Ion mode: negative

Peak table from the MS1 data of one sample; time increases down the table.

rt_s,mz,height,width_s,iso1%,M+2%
385,1321.538,4.9e1,5,-,-
385,599.258,4.8e1,6,-,-
385,657.264,3.4e1,8,-,-
385,633.082,3.1e1,8,-,-
386,160.894,5.7e1,30,-,-
386,116.929,5.0e1,44,-,-
387,146.903,2.7e1,7,-,-
387,140.899,1.7e1,9,-,-
388,613.228,4.8e1,7,-,-
388,705.267,4.4e1,17,-,-
388,721.182,1.7e1,10,-,-
389,602.263,4.5e1,7,-,-
389,510.191,2.3e1,6,-,-
391,665.269,3.5e1,8,-,-
391,363.112,2.3e1,4,-,-
391,148.902,1.4e1,5,-,-
392,707.283,5.2e1,13,-,-
392,143.900,2.2e1,12,-,-
393,357.113,4.2e1,8,-,-
393,733.182,4.2e1,8,-,-
395,787.297,5.4e1,7,-,-
395,823.315,4.2e1,9,-,-
395,454.207,2.3e1,7,-,-
395,553.110,2.1e1,15,-,-
395,466.193,2.0e1,8,-,-
396,397.029,5.1e1,7,-,-
396,341.122,4.7e1,14,-,-
396,684.238,3.8e1,11,-,-
396,640.112,3.5e1,8,-,-
396,543.315,2.6e1,11,-,-
396,137.011,1.7e1,13,-,-
397,464.996,5.9e1,5,-,-
397,669.090,4.8e1,10,-,-
397,1083.407,4.8e1,5,-,-
397,341.127,4.6e1,10,-,-
397,135.119,4.5e1,5,-,-
397,116.927,4.4e1,9,-,-
397,397.035,4.1e1,9,-,-
397,133.014,3.8e1,6,-,-
398,1043.311,4.6e1,6,-,-
398,667.074,4.4e1,10,-,-
398,973.373,3.2e1,5,-,-
398,686.207,2.5e1,7,-,-
399,1309.524,5.4e1,8,-,-
399,664.273,5.3e1,14,-,-
399,1243.417,3.7e1,9,-,-
399,794.148,3.5e1,11,-,-
399,1174.478,3.4e1,6,-,-
399,1201.464,2.5e1,17,-,-
399,833.117,2.5e1,9,-,-
399,851.114,2.4e1,7,-,-
399,145.900,2.0e1,24,-,-
400,761.174,5.9e1,11,-,-
400,805.152,5.9e1,9,-,-
400,807.150,5.1e1,10,-,-
400,1247.522,4.9e1,10,-,-
400,655.180,4.2e1,7,-,-
400,1203.471,4.2e1,7,-,-
400,776.167,3.4e1,5,-,-
400,1336.551,2.7e1,7,-,-
401,807.135,3.8e1,9,-,-
401,545.327,1.9e1,12,-,-
401,248.940,1.8e1,12,-,-
402,690.254,4.8e1,7,-,-
402,161.895,4.1e1,70,-,-
402,538.197,2.9e1,10,-,-
402,510.199,2.1e1,9,-,-
403,583.257,6.1e1,8,35,-
404,843.305,3.4e1,10,-,-
405,315.133,4.5e1,10,-,-
405,706.282,2.7e1,7,-,-
406,929.372,3.8e1,5,-,-
406,144.898,2.7e1,11,-,-
407,597.248,2.2e1,4,-,-
408,599.247,5.1e1,10,-,-
408,140.901,2.4e1,17,-,-
409,695.252,2.1e1,6,-,-
410,537.059,4.9e1,9,-,-
411,1295.498,3.2e1,7,-,-
411,1262.513,3.0e1,12,-,-
411,749.175,2.2e1,6,-,-
412,650.254,5.2e1,7,-,-
412,301.121,5.2e1,8,-,-
412,1281.490,4.3e1,8,-,-
412,285.124,3.5e1,8,-,-
412,148.903,1.2e1,6,-,-
413,1279.507,6.2e1,5,-,-
413,669.170,5.5e1,10,-,-
413,732.180,5.0e1,7,-,-
413,1277.518,3.6e1,8,-,-
413,760.152,3.2e1,15,-,-
413,1308.489,2.5e1,7,-,-
413,1296.478,2.0e1,12,-,-
414,630.261,5.7e1,5,-,-
414,573.264,5.2e1,8,-,-
414,768.289,3.9e1,4,-,-
414,762.165,3.6e1,3,-,-
414,758.158,3.6e1,12,-,-
414,760.164,3.4e1,8,-,-
414,597.242,3.3e1,10,-,-
414,635.259,2.9e1,14,-,-
414,735.177,2.7e1,8,-,-
414,641.215,2.6e1,9,-,-
414,1305.464,2.4e1,7,-,-
414,755.142,2.2e1,4,-,-
415,743.308,2.9e1,6,-,-
415,547.213,2.5e1,13,-,-
415,137.007,1.9e1,13,-,-
415,804.176,1.8e1,8,-,-
416,158.893,3.8e1,70,-,-
416,143.901,2.3e1,7,-,-
416,651.235,2.0e1,10,-,-
416,305.787,1.4e1,8,-,-
417,927.364,5.0e1,8,-,-
417,941.368,2.1e1,8,-,-
418,959.356,1.8e1,13,-,-
420,137.011,1.8e1,17,-,-
420,657.245,1.8e1,6,-,-
420,739.305,1.4e1,5,-,-
420,190.890,1.3e1,10,-,-
421,158.896,3.7e1,8,-,-
421,589.367,1.9e1,8,-,-
422,146.900,4.1e1,49,-,-
422,248.942,1.8e1,10,-,-
422,759.164,1.4e1,6,-,-
423,709.291,3.6e1,10,-,-
423,143.897,2.6e1,24,-,-
423,148.906,1.7e1,7,-,-
423,927.390,1.7e1,10,-,-
425,483.154,5.9e1,7,-,-
425,156.895,5.7e1,194,-,-
425,754.291,1.9e1,5,-,-
425,142.894,1.7e1,10,-,-
425,140.898,1.4e1,6,-,-
425,778.192,1.1e1,7,-,-
425,310.790,7.1e0,10,-,-
426,618.248,6.1e1,12,-,-
426,691.259,5.7e1,7,-,-
426,164.896,4.4e1,84,-,-
426,587.265,2.9e1,7,-,-
426,602.270,2.0e1,8,-,-
427,706.283,4.4e1,4,-,-
427,140.900,2.0e1,12,-,-
427,815.114,9.4e0,7,-,-
428,709.305,4.8e1,9,35,-
429,161.895,4.3e1,40,-,-
429,465.051,3.9e1,6,-,-
429,568.968,3.1e1,6,-,-
429,262.821,1.4e1,8,-,-
430,161.133,6.2e1,7,-,-
430,602.260,3.5e1,10,-,-
430,144.898,2.7e1,27,-,-
430,133.014,2.1e1,8,-,-
430,115.004,1.4e1,4,-,-
430,777.307,1.3e1,5,-,-
430,100.935,1.2e1,34,-,-
430,542.732,9.1e0,9,-,-
431,629.270,5.8e1,5,-,-
431,190.887,1.4e1,11,-,-
432,647.261,4.3e1,6,-,-
432,494.194,2.3e1,15,-,-
432,775.150,1.9e1,6,-,-
433,646.269,5.5e1,11,-,-
433,641.218,2.5e1,9,-,-
433,401.814,7.1e0,10,-,-
434,646.256,4.6e1,10,-,-
434,115.918,2.9e1,8,-,-
434,450.211,2.2e1,8,-,-
434,571.255,1.7e1,7,-,-
435,599.265,3.5e1,13,-,-
435,302.787,1.8e1,6,-,-
435,805.333,1.6e1,9,-,-
435,246.940,1.4e1,7,-,-
435,586.268,1.3e1,10,-,-
436,833.359,3.0e1,9,-,-
436,617.265,2.9e1,11,-,-
436,588.240,2.7e1,8,-,-
436,618.269,2.1e1,8,-,-
436,102.951,1.3e1,11,-,-
437,632.231,2.0e1,13,-,-
438,745.378,4.6e1,9,-,-
438,262.828,1.1e1,8,-,-
439,140.904,1.9e1,11,-,-
440,344.863,1.3e1,7,-,-
441,302.792,1.3e1,9,-,-
441,218.829,8.1e0,11,-,-
442,393.110,6.1e1,8,-,-
442,187.890,1.4e1,16,-,-
442,305.790,1.3e1,7,-,-
442,679.250,1.3e1,5,-,-
442,773.288,8.2e0,6,-,-
443,248.939,1.6e1,10,-,-
444,395.105,2.7e1,5,-,-
444,619.253,2.6e1,12,-,-
444,523.081,2.4e1,8,-,-
444,957.386,2.2e1,10,-,-
445,677.266,3.6e1,7,-,-
445,205.125,3.1e1,10,-,-
445,161.131,1.8e1,8,-,-
446,679.264,1.7e1,11,-,-
446,190.889,1.6e1,9,-,-
447,148.904,1.9e1,8,-,-
447,137.009,1.8e1,41,-,-
448,745.371,2.6e1,10,-,-
448,627.248,2.2e1,13,-,-
449,631.245,3.5e1,6,-,-
449,677.251,2.8e1,8,-,-
450,585.264,3.2e1,10,-,-
450,246.934,1.6e1,10,-,-
450,284.114,1.5e1,7,-,-
451,641.235,4.6e1,6,-,-
451,301.121,4.6e1,10,-,-
451,494.196,3.1e1,8,-,-
451,642.229,2.5e1,9,-,-
451,695.225,7.6e0,8,-,-
452,675.243,5.6e1,5,-,-
452,538.183,3.1e1,6,-,-
452,571.254,3.0e1,9,-,-
452,699.193,2.1e1,5,-,-
452,148.901,1.9e1,7,-,-
452,685.164,1.3e1,7,-,-
452,803.347,9.1e0,14,-,-
453,597.240,5.3e1,10,-,-
453,357.110,3.9e1,8,-,-
453,600.279,3.5e1,9,-,-
453,916.382,1.7e1,8,-,-
453,1337.501,1.5e1,11,-,-
453,247.940,8.1e0,4,-,-
454,283.112,5.7e1,5,-,-
454,715.164,4.5e1,11,-,-
454,1320.491,3.8e1,9,-,-
454,598.246,3.4e1,10,-,-
454,142.896,1.6e1,9,-,-
454,1263.489,1.4e1,8,-,-
454,920.352,1.0e1,9,-,-
454,299.792,7.1e0,7,-,-
455,717.166,2.9e1,6,-,-
455,733.297,2.1e1,6,-,-
455,315.136,2.1e1,9,-,-
455,690.346,2.0e1,7,-,-
457,158.893,3.5e1,60,-,-
457,145.897,1.7e1,19,-,-
457,304.789,1.6e1,14,-,-
459,300.785,1.0e1,11,-,-
459,763.214,5.3e0,5,-,-
460,250.944,1.7e1,27,-,-
461,144.896,2.3e1,15,-,-
461,142.899,1.3e1,15,-,-
462,306.785,1.3e1,7,-,-
462,429.801,1.1e1,18,-,-
463,164.895,4.4e1,82,-,-
463,148.902,1.9e1,28,-,-
463,589.370,1.7e1,10,-,-
464,247.939,8.4e0,6,-,-
465,146.897,2.9e1,12,-,-
465,140.900,2.6e1,6,-,-
466,644.275,7.1e0,8,-,-
468,691.301,5.3e1,13,-,-
468,256.822,1.2e1,13,-,-
469,435.122,1.5e1,9,-,-
469,562.089,1.3e1,5,-,-
469,220.832,1.1e1,14,-,-
469,631.260,7.1e0,7,-,-
470,563.116,3.4e1,11,-,-
470,375.209,2.8e1,9,-,-
470,479.108,2.4e1,9,-,-
470,692.315,2.1e1,11,-,-
470,100.934,1.9e1,6,-,-
471,248.941,1.6e1,18,-,-
472,563.104,2.8e1,7,-,-
472,927.385,1.6e1,8,-,-
472,963.372,9.1e0,4,-,-
472,985.330,9.1e0,5,-,-
472,216.825,8.1e0,17,-,-
474,262.813,9.1e0,10,-,-
475,161.895,4.7e1,86,-,-
475,146.902,3.3e1,24,-,-
475,402.809,4.1e0,6,-,-
476,340.863,1.2e1,4,-,-
477,142.897,1.6e1,12,-,-
477,186.891,8.1e0,11,-,-
479,303.786,1.1e1,7,-,-
480,307.784,1.2e1,8,-,-
481,100.937,1.8e1,8,-,-
481,117.929,1.5e1,35,-,-
482,519.099,2.0e1,9,-,-
482,302.792,1.2e1,10,-,-
483,517.109,2.8e1,5,-,-
483,102.942,1.4e1,10,-,-
484,475.122,5.3e1,11,29,-
484,562.109,3.8e1,6,-,-
484,591.066,2.6e1,8,-,-
484,645.261,1.8e1,7,-,-
484,564.105,1.7e1,9,-,-
484,220.838,1.0e1,7,-,-
484,984.306,9.1e0,8,-,-
484,299.788,6.0e0,9,-,-
485,565.107,5.0e1,6,-,-
485,144.899,3.1e1,54,-,-
485,581.034,2.0e1,9,-,-
485,545.066,1.4e1,9,-,-
486,159.894,5.9e1,276,-,-
486,589.066,2.0e1,10,-,-
486,240.874,8.6e0,11,-,-
486,457.778,8.1e0,7,-,-
487,306.788,1.6e1,9,-,-
487,393.107,1.5e1,9,-,-
488,160.894,5.4e1,24,-,-
488,192.890,7.1e0,16,-,-
489,629.266,5.6e1,8,42,-
489,401.814,8.1e0,5,-,-
490,585.278,4.0e1,8,-,-
490,250.950,1.4e1,10,-,-
490,316.875,9.6e0,6,-,-
490,402.806,8.1e0,6,-,-
491,137.008,1.5e1,27,-,-
491,304.789,1.4e1,8,-,-
491,303.783,7.9e0,10,-,-
492,146.937,1.4e1,10,-,-
492,597.236,9.1e0,15,-,-
493,187.888,1.4e1,11,-,-
493,103.924,7.5e0,6,-,-
494,190.887,1.8e1,38,-,-
495,184.886,1.0e1,6,-,-
496,114.932,9.1e0,15,-,-
497,308.790,1.1e1,9,-,-
497,601.299,1.0e1,7,-,-
498,158.894,3.1e1,16,-,-
498,721.368,1.3e1,10,-,-
498,238.872,5.1e0,9,-,-
498,214.832,5.1e0,10,-,-
498,953.390,5.1e0,10,-,-
499,585.322,1.2e1,9,-,-
499,247.940,8.1e0,11,-,-
500,146.899,3.5e1,33,-,-
500,100.932,1.9e1,7,-,-
500,248.942,1.6e1,15,-,-
501,611.267,1.5e1,10,-,-
502,190.892,1.2e1,12,-,-
503,145.903,1.9e1,9,-,-
503,298.807,1.2e1,7,-,-
506,223.028,2.5e1,8,-,-
506,308.795,1.3e1,8,-,-
506,129.936,4.1e0,18,-,-
507,174.864,1.3e1,12,-,-
507,145.901,1.0e1,6,-,-
508,246.937,1.0e1,7,-,-
509,143.900,2.1e1,12,-,-
509,175.873,6.1e0,12,-,-
510,142.894,1.0e1,16,-,-
510,401.812,9.7e0,11,-,-
510,322.770,9.1e0,13,-,-
511,115.921,4.1e1,141,-,-
511,148.903,2.0e1,26,-,-
511,102.948,1.2e1,9,-,-
512,589.359,6.1e0,11,-,-
513,627.334,4.3e1,14,-,-
513,605.109,8.1e0,9,-,-
513,543.734,5.1e0,6,-,-
514,308.789,1.8e1,11,-,-
514,184.888,9.1e0,6,-,-
515,164.899,3.8e1,8,-,-
515,305.786,1.0e1,8,-,-
517,304.788,1.8e1,7,-,-
517,429.802,1.2e1,5,-,-
517,112.986,9.1e0,11,-,-
518,250.942,1.6e1,15,-,-
521,143.902,1.5e1,5,-,-
521,245.812,6.1e0,10,-,-
522,190.888,1.3e1,14,-,-
522,103.918,7.1e0,14,-,-
523,146.902,2.7e1,6,-,-
525,140.901,2.1e1,88,-,-
525,296.792,4.7e0,9,-,-
526,316.877,8.1e0,7,-,-
527,901.490,4.1e0,8,-,-
527,769.458,3.0e0,6,-,-
528,186.893,8.7e0,8,-,-
528,112.983,8.1e0,9,-,-
529,270.865,1.6e1,9,-,-
529,220.827,1.0e1,7,-,-
529,340.862,9.1e0,4,-,-
530,143.900,2.5e1,19,-,-
530,148.900,1.2e1,13,-,-
531,308.790,1.2e1,8,-,-
531,101.936,5.6e0,9,-,-
532,164.896,4.2e1,16,-,-
532,145.901,1.9e1,18,-,-
532,104.932,5.1e0,10,-,-
533,174.868,1.5e1,8,-,-
533,114.932,8.1e0,10,-,-
534,100.937,1.8e1,10,-,-
534,307.788,1.0e1,11,-,-
534,406.713,4.9e0,11,-,-
535,102.929,7.0e0,10,-,-
536,190.893,1.8e1,8,-,-
536,306.789,1.1e1,9,-,-
537,117.927,1.5e1,21,-,-
538,146.898,2.9e1,6,-,-
538,542.729,7.1e0,10,-,-
